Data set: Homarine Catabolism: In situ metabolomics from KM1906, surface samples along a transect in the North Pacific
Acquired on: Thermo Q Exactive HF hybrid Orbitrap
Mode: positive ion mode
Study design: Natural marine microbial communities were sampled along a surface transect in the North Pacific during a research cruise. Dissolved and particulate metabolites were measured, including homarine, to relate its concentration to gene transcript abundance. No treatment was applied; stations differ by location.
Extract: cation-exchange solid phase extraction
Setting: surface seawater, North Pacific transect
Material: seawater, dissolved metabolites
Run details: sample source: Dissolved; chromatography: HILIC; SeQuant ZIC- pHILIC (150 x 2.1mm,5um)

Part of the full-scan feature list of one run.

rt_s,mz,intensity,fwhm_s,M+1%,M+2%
870,255.116,1.6e4,13,-,-
871,254.973,2.5e4,18,-,-
871,101.060,2.2e4,166,-,-
871,480.006,2.1e4,9,-,-
871,139.979,1.6e4,18,-,-
871,94.046,1.6e4,28,-,-
872,832.903,2.6e4,13,-,-
872,161.059,2.2e4,19,-,-
872,407.936,2.1e4,19,-,-
873,241.004,1.9e4,82,-,-
874,235.951,6.7e4,20,-,-
874,366.910,4.5e4,18,-,-
874,212.165,1.7e4,43,-,-
874,97.065,1.5e4,14,-,-
875,487.921,7.0e4,19,-,-
875,292.942,4.7e4,22,-,-
875,333.969,2.8e4,22,-,-
875,124.041,1.8e4,14,-,-
875,380.885,1.7e4,11,-,-
875,447.347,1.5e4,14,-,-
876,372.927,7.4e4,19,-,-
876,486.860,4.2e4,19,-,-
876,261.943,2.3e4,14,-,-
876,373.950,2.2e4,24,-,-
876,371.865,2.2e4,22,-,-
876,727.819,1.9e4,17,-,-
876,401.870,1.9e4,23,-,-
876,470.881,1.8e4,16,-,-
876,111.081,1.7e4,30,-,-
876,375.930,1.6e4,15,-,-
876,340.349,1.6e4,49,-,-
876,139.112,1.5e4,13,-,-
877,202.997,2.4e4,34,-,-
877,402.867,1.7e4,11,-,-
878,144.934,3.0e4,9,-,-
878,502.787,2.6e4,8,-,-
878,455.860,1.5e4,8,-,-
878,491.815,1.5e4,9,-,-
878,140.107,1.5e4,36,-,-
879,338.924,4.5e4,9,-,-
879,404.820,3.2e4,7,-,-
879,460.815,2.3e4,7,-,-
879,322.947,2.0e4,7,-,-
879,303.915,1.9e4,10,-,-
879,398.812,1.5e4,9,-,-
880,319.880,2.8e4,7,-,-
880,223.945,2.6e4,11,-,-
881,239.923,7.2e4,9,-,-
881,240.957,6.7e4,11,-,-
881,224.979,5.0e4,7,-,-
881,420.878,4.8e4,10,-,-
881,378.905,3.7e4,22,-,-
881,166.916,2.2e4,9,-,-
881,354.051,2.0e4,22,-,-
881,198.896,1.9e4,9,-,-
881,199.930,1.7e4,11,-,-
881,222.912,1.7e4,13,-,-
881,341.862,1.6e4,4,-,-
881,281.983,1.6e4,5,-,-
881,182.027,1.5e4,21,-,-
882,306.852,2.5e4,7,-,-
882,442.860,1.5e4,12,-,-
882,216.160,1.5e4,46,-,-
883,204.913,7.2e4,10,-,-
883,498.856,4.2e4,11,-,-
883,300.928,2.8e4,37,-,-
883,238.889,2.8e4,15,-,-
883,342.901,2.5e4,10,-,-
883,338.886,2.3e4,14,-,-
883,520.838,2.1e4,6,-,-
883,205.947,2.0e4,8,-,-
884,180.895,3.7e4,10,-,-
884,112.095,1.7e4,37,-,-
884,241.060,1.7e4,19,-,-
885,270.885,2.8e4,9,-,-
885,214.906,1.7e4,54,-,-
885,294.952,5.3e4,77,-,-
885,360.868,2.2e4,10,-,-
885,329.280,1.9e4,7,-,-
885,104.108,1.6e4,29,-,-
887,89.108,5.9e4,188,-,-
887,335.979,2.5e4,33,-,-
887,227.296,1.9e4,105,-,-
887,476.892,1.6e4,16,-,-
887,218.937,6.2e4,43,-,-
887,411.057,1.5e4,26,-,-
888,124.041,2.4e4,13,-,-
888,452.882,2.2e4,45,-,-
888,261.121,2.1e4,23,-,-
888,351.938,1.6e4,16,-,-
890,338.870,1.7e4,47,-,-
891,124.041,2.9e4,43,-,-
891,182.027,1.7e4,24,-,-
891,274.894,1.6e4,27,-,-
891,421.875,1.6e4,38,-,-
892,240.919,3.3e4,39,-,-
892,275.928,2.3e4,29,-,-
892,294.973,1.8e4,17,-,-
892,107.967,1.8e4,95,-,-
892,274.911,1.8e4,35,-,-
892,172.097,1.6e4,20,-,-
892,378.863,1.6e4,25,-,-
892,277.099,1.6e4,16,-,-
892,303.903,1.5e4,22,-,-
892,296.918,1.5e4,23,-,-
893,315.921,2.0e4,29,-,-
893,436.343,1.5e4,37,-,-
894,369.135,1.6e4,27,-,-
895,125.096,1.5e4,83,-,-
895,280.900,1.5e4,41,-,-
895,279.903,1.5e4,34,-,-
896,106.087,5.5e4,108,-,-
896,227.293,1.7e4,12,-,-
896,300.977,1.6e4,21,-,-
897,416.374,1.7e4,16,-,-
898,129.957,1.8e4,24,-,-
898,124.043,1.7e4,8,-,-
899,374.904,1.8e4,4,-,-
900,208.935,1.8e4,84,-,-
901,140.959,4.4e4,59,-,-
901,165.068,1.6e4,53,-,-
901,97.065,1.5e4,15,-,-
902,202.144,1.6e4,5,-,-
902,110.061,1.5e4,53,-,-
902,228.105,1.7e4,5,-,-
904,266.915,1.7e4,20,-,-
904,202.180,1.5e4,27,-,-
905,186.953,2.3e4,97,-,-
905,214.984,1.7e4,56,-,-
905,360.181,1.7e4,13,-,-
906,188.128,1.6e4,25,-,-
908,416.374,1.5e4,25,-,-
912,200.968,1.7e4,21,-,-
914,229.199,1.6e4,66,-,-
916,102.034,1.7e4,8,-,-
916,241.004,1.7e4,91,-,-
916,351.938,1.5e4,25,-,-
917,480.862,1.5e4,30,-,-
917,304.937,1.5e4,40,-,-
919,604.821,1.5e4,21,-,-
919,186.149,1.5e4,7,-,-
920,289.249,1.8e4,32,-,-
921,178.986,2.3e4,58,-,-
921,383.877,1.6e4,70,-,-
922,139.988,2.4e4,94,-,-
922,128.093,1.7e4,29,-,-
922,124.097,1.6e4,18,-,-
922,358.202,1.6e4,42,-,-
923,227.293,1.6e4,18,-,-
924,230.175,1.8e4,146,-,-
924,101.108,1.5e4,16,-,-
925,440.907,2.7e4,94,-,-
925,552.872,2.7e4,33,-,-
926,416.862,1.9e4,29,-,-
926,360.180,1.5e4,17,-,-
927,456.883,2.8e4,44,-,-
928,86.097,3.0e4,21,-,-
928,128.144,2.2e4,20,-,-
928,148.112,2.1e4,53,-,-
928,125.082,2.0e4,72,-,-
928,213.078,1.8e4,27,-,-
928,136.076,1.7e4,48,-,-
928,174.113,1.5e4,16,-,-
929,85.052,6.6e4,7,-,-
929,120.056,5.7e4,11,-,-
929,74.061,5.5e4,136,-,-
929,123.056,4.4e4,12,-,-
929,77.039,4.4e4,105,-,-
929,69.045,4.2e4,9,-,-
929,107.061,3.0e4,8,-,-
929,136.062,3.0e4,15,-,-
929,144.081,2.9e4,8,-,-
929,113.046,2.6e4,10,-,-
929,135.067,2.4e4,11,-,-
929,106.066,2.3e4,14,-,-
929,84.045,1.7e4,27,-,-
929,122.060,1.5e4,32,-,-
930,70.041,2.3e4,20,-,-
930,143.011,1.7e4,59,-,-
930,297.961,1.7e4,7,-,-
930,115.076,1.6e4,11,-,-
930,84.081,1.6e4,12,-,-
931,398.914,2.8e4,113,-,-
931,140.082,2.0e4,128,-,-
931,178.123,1.7e4,67,-,-
931,115.051,1.6e4,28,-,-
932,139.112,1.6e4,18,-,-
932,255.116,1.5e4,15,-,-
932,232.114,1.8e4,34,-,-
932,125.096,1.8e4,21,-,-
932,354.051,1.8e4,26,-,-
933,109.102,2.7e4,91,-,-
933,193.002,2.0e4,52,-,-
933,75.094,1.8e4,18,-,-
933,108.045,1.6e4,22,-,-
933,153.077,1.5e4,65,-,-
934,186.186,2.6e4,18,-,-
934,207.018,1.9e4,70,-,-
934,182.027,1.8e4,23,-,-
935,112.087,2.2e4,37,-,-
935,195.122,1.6e4,4,-,-
936,382.877,6.1e4,179,-,-
936,244.933,5.2e4,125,-,-
936,313.997,3.2e4,75,-,-
936,504.862,2.7e4,81,-,-
936,381.881,1.8e4,47,-,-
936,228.105,1.8e4,25,-,-
936,506.853,1.8e4,45,-,-
936,513.946,1.5e4,39,-,-
937,135.067,1.7e4,37,-,-
937,209.154,1.6e4,9,-,-
937,366.918,1.6e4,10,-,-
938,128.093,1.5e4,20,-,-
939,124.041,2.6e4,21,-,-
939,435.951,2.4e4,83,-,-
939,102.067,2.4e4,29,-,-
939,214.906,1.6e4,63,-,-
940,100.051,1.7e4,54,-,-
940,213.278,1.7e4,75,-,-
940,379.902,1.6e4,43,-,-
940,678.827,1.6e4,35,-,-
941,60.058,2.2e4,24,-,-
941,71.050,1.6e4,78,-,-
942,87.092,6.6e4,157,-,-
942,171.102,1.8e4,32,-,-
943,522.873,2.7e4,84,-,-
943,170.154,1.9e4,89,-,-
943,165.068,1.7e4,80,-,-
944,174.113,1.6e4,11,-,-
944,314.147,1.5e4,19,-,-
945,295.973,1.9e4,88,-,-
945,212.165,1.6e4,80,-,-
945,232.114,1.5e4,38,-,-
945,518.902,2.7e4,71,-,-
945,75.094,1.6e4,95,-,-
945,626.847,1.5e4,12,-,-
946,110.061,1.9e4,36,-,-
947,100.040,1.6e4,44,-,-
948,390.965,3.9e4,97,-,-
948,495.935,1.8e4,103,-,-
948,98.061,1.7e4,34,-,-
948,143.011,1.6e4,16,-,-
948,230.248,1.5e4,15,-,-
949,411.057,1.6e4,80,-,-
950,362.929,2.3e4,40,-,-
950,227.289,1.9e4,38,-,-
950,216.160,1.6e4,74,-,-
950,314.147,1.6e4,36,-,-
950,374.904,1.5e4,18,-,-
951,156.991,2.1e4,83,-,-
951,419.992,1.5e4,19,-,-
952,319.938,1.5e4,7,-,-
953,124.042,3.0e4,16,-,-
953,462.147,1.5e4,10,-,-
954,166.050,1.7e4,13,-,-
954,202.144,1.5e4,39,-,-
954,275.928,1.5e4,11,-,-
955,360.181,1.6e4,17,-,-
955,243.937,1.5e4,30,-,-
956,596.879,2.4e4,106,-,-
956,441.903,1.7e4,21,-,-
957,313.984,3.1e4,48,-,-
957,124.041,2.8e4,10,-,-
957,393.958,2.4e4,30,-,-
957,60.058,2.1e4,54,-,-
957,109.077,1.9e4,22,-,-
957,82.053,1.8e4,43,-,-
957,470.938,1.8e4,101,-,-
957,173.081,1.6e4,15,-,-
957,88.088,1.5e4,16,-,-
958,397.916,4.6e4,181,-,-
958,77.039,4.1e4,46,-,-
958,369.135,2.1e4,65,-,-
958,320.969,1.8e4,70,-,-
958,436.343,1.5e4,7,-,-
959,195.122,1.7e4,47,-,-
959,357.974,2.3e4,49,-,-
959,333.056,1.5e4,81,-,-
960,392.961,4.1e4,106,-,-
960,573.913,1.7e4,84,-,-
960,626.847,1.5e4,19,-,-
961,124.051,3.1e4,51,-,-
961,266.915,2.8e4,35,-,-
961,468.942,1.8e4,54,-,-
961,484.871,1.6e4,19,-,-
961,443.899,1.5e4,19,-,-
962,499.894,1.9e4,57,-,-
962,280.163,1.5e4,18,-,-
963,116.071,4.7e4,100,-,-
963,133.097,3.5e4,37,-,-
964,444.895,2.6e4,49,-,-
965,227.283,1.8e4,30,-,-
965,115.076,1.7e4,46,-,-
965,418.896,1.7e4,22,-,-
966,370.983,1.5e4,36,-,-
968,128.093,1.6e4,12,-,-
970,469.939,5.7e4,132,-,-
970,144.081,1.9e4,33,-,-
970,117.066,1.7e4,16,-,-
970,462.147,1.7e4,17,-,-
970,156.077,1.6e4,11,-,-
970,186.149,1.5e4,48,-,-
970,171.102,1.5e4,31,-,-
971,580.860,1.5e4,26,-,-
972,124.041,2.3e4,9,-,-
972,213.078,1.5e4,10,-,-
973,172.097,1.6e4,15,-,-
973,125.096,1.5e4,29,-,-
973,227.288,1.6e4,7,-,-
973,66.035,1.5e4,23,-,-
974,304.900,3.9e4,180,-,-
974,261.121,1.7e4,32,-,-
974,188.128,1.6e4,72,-,-
974,186.912,1.6e4,11,-,-
974,88.088,1.5e4,12,-,-
975,128.082,1.5e4,38,-,-
977,127.087,1.6e4,55,-,-
980,295.973,1.9e4,51,-,-
980,240.884,1.9e4,59,-,-
981,162.907,3.5e4,45,-,-
982,184.889,3.3e4,55,-,-
982,476.892,2.2e4,10,-,-
982,178.123,1.7e4,94,-,-
983,280.163,1.8e4,10,-,-
984,111.081,1.7e4,28,-,-
986,236.113,7.1e4,650,-,-
986,159.065,2.7e4,23,-,-
986,143.107,1.5e4,67,-,-
986,462.147,1.5e4,22,-,-
987,501.889,1.7e4,74,-,-
987,112.087,1.6e4,12,-,-
987,256.166,1.6e4,13,-,-
987,94.046,1.5e4,9,-,-
989,173.081,1.5e4,23,-,-
991,411.057,1.6e4,16,-,-
991,360.181,1.5e4,12,-,-
992,423.870,1.5e4,15,-,-
994,124.041,2.5e4,37,-,-
996,170.154,1.7e4,34,-,-
997,106.972,2.4e4,42,-,-
998,500.891,3.0e4,101,-,-
998,578.868,2.9e4,87,-,-
998,124.042,2.7e4,5,-,-
998,600.850,2.6e4,98,-,-
998,517.905,1.8e4,22,-,-
998,499.894,1.8e4,16,-,-
998,115.051,1.7e4,50,-,-
999,475.894,2.7e4,75,-,-
999,582.839,2.6e4,140,-,-
999,113.060,1.7e4,142,-,-
1000,395.920,4.6e4,151,-,-
1000,502.882,2.3e4,43,-,-
1000,183.102,1.9e4,94,-,-
1000,93.045,1.9e4,58,-,-
1000,604.822,1.8e4,39,-,-
1000,294.973,1.8e4,12,-,-
1000,314.147,1.6e4,21,-,-
1000,249.185,1.5e4,11,-,-
1001,321.914,3.2e4,84,-,-
1001,100.040,1.9e4,23,-,-
1001,124.097,1.7e4,29,-,-
1001,82.053,1.6e4,21,-,-
1001,580.862,1.6e4,8,-,-
1001,128.093,1.5e4,23,-,-
1001,111.081,1.5e4,18,-,-
1002,213.160,2.4e4,49,-,-
1002,476.892,1.7e4,24,-,-
1002,416.374,1.7e4,19,-,-
1002,139.112,1.6e4,24,-,-
1002,506.853,1.6e4,21,-,-
1002,185.117,1.6e4,26,-,-
1002,443.899,1.6e4,11,-,-
1003,379.902,1.7e4,39,-,-
1004,370.982,1.7e4,10,-,-
1006,229.200,1.6e4,27,-,-
1007,84.056,4.7e4,33,-,-
1007,144.081,3.1e4,11,-,-
1007,323.910,2.2e4,39,-,-
1007,280.163,1.8e4,13,-,-
1007,136.076,1.6e4,21,-,-
1008,399.891,6.9e4,181,-,-
1008,96.056,6.5e4,15,-,-
1008,120.056,5.9e4,18,-,-
1008,85.052,5.3e4,8,-,-
1008,77.039,4.8e4,52,-,-
1008,123.056,4.2e4,14,-,-
1008,159.022,3.2e4,11,-,-
1008,113.046,3.1e4,6,-,-
1008,473.898,2.8e4,49,-,-
1008,97.051,2.7e4,15,-,-
1008,166.065,2.7e4,138,-,-
1008,250.051,2.5e4,97,-,-
1008,381.881,2.1e4,74,-,-
1008,106.066,1.9e4,12,-,-
1008,213.078,1.9e4,16,-,-
1008,108.045,1.8e4,17,-,-
1008,213.278,1.6e4,12,-,-
1010,86.097,3.0e4,14,-,-
1010,128.107,2.1e4,37,-,-
1010,73.040,1.8e4,50,-,-
